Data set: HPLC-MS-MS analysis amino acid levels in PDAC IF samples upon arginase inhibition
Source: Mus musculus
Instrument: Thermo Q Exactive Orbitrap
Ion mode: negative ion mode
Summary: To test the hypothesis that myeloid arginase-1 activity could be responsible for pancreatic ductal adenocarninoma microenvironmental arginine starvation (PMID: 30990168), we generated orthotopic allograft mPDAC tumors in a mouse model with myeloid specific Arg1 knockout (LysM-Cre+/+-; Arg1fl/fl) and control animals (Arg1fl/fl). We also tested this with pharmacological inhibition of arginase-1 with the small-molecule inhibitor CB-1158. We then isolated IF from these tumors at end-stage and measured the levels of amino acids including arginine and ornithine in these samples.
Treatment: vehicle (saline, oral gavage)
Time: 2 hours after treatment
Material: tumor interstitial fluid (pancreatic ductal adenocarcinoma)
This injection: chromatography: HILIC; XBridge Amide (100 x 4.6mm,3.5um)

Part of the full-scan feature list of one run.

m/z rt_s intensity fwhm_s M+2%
271.2279 320 1.9e5 9 -
187.0402 320 1.8e5 9 -
167.1078 320 1.5e5 7 -
325.1845 320 1.1e5 11 -
83.0142 320 8.0e4 14 -
243.0275 320 6.8e4 10 -
365.2467 320 5.3e4 20 -
299.2592 320 4.9e4 10 -
145.0144 320 4.5e4 13 -
96.0092 320 4.3e4 75 -
199.0906 322 8.4e5 6 -
188.1116 322 5.1e5 6 -
447.1348 322 4.9e5 4 -
237.1497 322 4.4e5 6 -
243.1965 322 4.0e5 7 -
135.0760 322 2.9e5 6 -
181.0508 322 2.5e5 7 -
171.0777 322 2.5e5 6 -
163.1130 322 2.4e5 7 -
267.0906 322 2.0e5 7 -
141.0922 322 2.0e5 7 -
163.0402 322 1.9e5 6 -
497.1673 322 1.4e5 4 -
191.0563 322 1.4e5 9 -
199.1341 322 1.4e5 10 -
335.2233 322 1.3e5 7 -
239.9973 322 1.2e5 7 -
121.1024 322 1.1e5 6 -
315.2545 322 1.1e5 6 -
481.1874 322 1.0e5 6 -
149.0244 322 9.1e4 6 -
177.0923 322 8.8e4 6 -
155.1080 322 8.6e4 10 -
163.0614 322 7.3e4 10 -
211.0597 322 7.3e4 7 -
207.1028 322 6.5e4 7 -
155.0716 322 5.5e4 10 -
209.0953 322 4.9e4 7 -
190.9488 323 8.7e5 6 -
253.1447 323 6.7e5 6 -
333.1114 323 6.1e5 9 33
333.2076 323 3.9e5 7 -
211.1341 323 3.8e5 9 -
483.1769 323 2.9e5 7 -
173.1184 323 2.7e5 7 -
252.1605 323 2.6e5 6 -
164.0355 323 2.5e5 7 -
163.0766 323 2.4e5 6 -
101.0607 323 2.4e5 10 -
183.1028 323 2.4e5 7 -
399.1889 323 1.8e5 10 -
193.1081 323 1.6e5 6 -
205.0354 323 1.6e5 9 -
201.1498 323 1.5e5 7 -
353.2340 323 1.4e5 7 -
250.1450 323 1.3e5 6 -
250.1661 323 1.2e5 6 -
315.1970 323 1.2e5 7 -
209.1184 323 1.1e5 9 -
227.1654 323 1.1e5 9 -
221.0820 323 1.1e5 6 -
285.2072 323 1.0e5 6 -
467.2030 323 1.0e5 7 -
95.0251 323 9.9e4 9 -
227.0328 323 9.7e4 7 -
160.0405 323 9.5e4 9 -
126.0562 323 9.2e4 11 -
251.1290 323 8.2e4 7 -
201.1133 323 8.1e4 8 -
329.2338 323 8.0e4 6 -
287.2229 323 7.8e4 7 -
197.1184 323 7.6e4 7 -
87.0203 323 6.7e4 10 -
414.2134 323 6.6e4 7 -
156.0456 323 6.0e4 6 -
337.2389 323 5.6e4 8 -
153.0558 323 5.5e4 6 -
207.0661 323 5.2e4 7 -
162.0562 323 4.0e4 10 -
226.1450 324 4.1e5 6 -
114.0197 324 2.7e5 8 -
209.0820 324 2.0e5 6 -
389.1920 324 2.0e5 8 -
255.1602 324 8.2e4 11 -
178.0512 324 6.1e4 8 -
127.0766 324 6.0e4 10 -
224.1292 324 5.4e4 10 -
137.0279 324 4.8e4 6 -
355.2241 326 2.5e5 7 -
498.2895 326 1.0e5 14 -
80.9655 326 7.7e4 8 -
487.2373 326 6.9e4 6 -
331.1921 326 5.1e4 8 -
270.1710 326 3.9e4 6 -
211.0979 326 2.9e4 6 -
115.0765 327 6.0e5 14 33
79.9575 327 1.4e5 7 -
222.1137 327 1.3e5 7 -
160.9354 327 4.6e4 17 -
308.0083 327 4.3e4 6 -
153.0195 327 4.2e4 10 -
154.0372 327 4.1e4 9 -
214.1453 327 4.0e4 6 -
176.8435 327 3.5e4 22 -
225.1609 329 6.9e5 9 -
361.1806 329 4.0e5 6 -
268.1919 329 3.5e5 10 -
121.0409 329 2.6e5 9 -
271.1663 329 2.1e5 7 -
268.1668 329 1.7e5 9 -
288.1565 329 1.5e5 9 -
304.1686 329 1.5e5 7 -
257.1759 329 1.1e5 27 -
136.0118 329 8.6e4 7 -
321.1381 329 5.2e4 11 -
181.0620 329 4.6e4 9 -
367.0379 329 4.1e4 6 -
164.9865 329 3.9e4 7 -
309.0288 330 4.9e5 9 -
359.1902 330 4.5e5 11 -
267.0276 330 1.1e5 9 -
474.2648 330 1.0e5 11 -
237.0982 330 5.5e4 10 -
113.0609 330 4.9e4 49 -
306.1657 330 4.8e4 7 -
175.0250 330 4.3e4 14 -
159.9394 330 3.9e4 23 -
191.1079 330 3.4e4 33 -
418.0173 330 3.2e4 33 -
417.2994 330 3.2e4 32 -
391.2977 330 2.6e4 16 -
213.1134 330 2.4e4 17 -
341.2086 331 3.5e5 9 -
183.0664 331 2.9e5 12 -
240.1008 331 1.1e5 10 -
210.9317 331 7.5e4 12 -
152.0024 331 6.5e4 10 -
266.1609 331 5.3e4 11 -
242.0977 331 3.1e4 7 -
417.3461 331 3.1e4 36 -
172.0618 331 2.9e4 19 -
254.9817 333 4.7e5 14 -
126.9052 333 1.2e5 13 -
204.1242 333 1.1e5 10 -
213.0172 333 4.8e4 17 -
109.0044 333 3.6e4 58 -
245.1183 333 3.5e4 9 -
139.0765 333 2.7e4 7 -
326.1109 333 2.5e4 30 -
141.0245 333 2.3e4 15 -
135.9452 333 2.3e4 12 -
186.1136 333 2.1e4 6 -
208.9348 334 1.5e5 12 -
108.9020 334 7.3e4 16 -
197.0432 334 6.6e4 10 -
391.9779 334 5.4e4 19 -
110.8990 334 5.0e4 13 -
167.8369 334 4.2e4 19 -
398.0321 334 4.2e4 49 -
120.0569 334 3.7e4 12 -
357.1745 334 3.6e4 10 -
321.1015 334 3.3e4 10 -
123.0565 334 3.2e4 38 -
143.9916 334 3.1e4 58 -
228.2051 334 3.0e4 22 -
314.2420 334 2.7e4 6 -
307.0689 336 5.3e4 10 -
323.0776 336 5.2e4 10 -
208.9778 336 4.7e4 35 -
317.0913 336 4.6e4 12 -
169.8341 336 4.0e4 20 -
250.9819 336 3.5e4 12 -
375.1855 336 3.4e4 12 -
97.0407 336 2.3e4 16 -
91.0303 337 2.1e5 88 -
454.2927 337 2.0e5 10 -
278.1529 337 1.9e5 12 -
401.2411 337 1.7e5 12 -
280.1501 337 6.5e4 13 -
401.3014 337 6.1e4 9 -
416.1932 337 5.7e4 9 -
192.9908 337 5.5e4 13 -
117.9968 337 5.1e4 10 -
247.1338 337 2.8e4 7 -
383.0027 337 2.6e4 10 -
465.1665 337 2.2e4 9 -
141.0558 337 2.0e4 19 -
136.9915 339 4.4e5 15 -
145.0871 339 2.6e5 16 -
464.3152 339 1.6e5 10 -
175.0977 339 1.4e5 19 -
217.0483 339 7.7e4 12 -
233.0229 339 7.3e4 9 -
112.9225 339 6.2e4 150 -
286.0485 339 4.6e4 10 -
337.0875 339 3.1e4 15 -
119.0306 339 2.4e4 35 -
398.2666 340 4.1e5 12 -
309.0616 340 1.9e5 12 -
391.2857 340 1.3e5 13 -
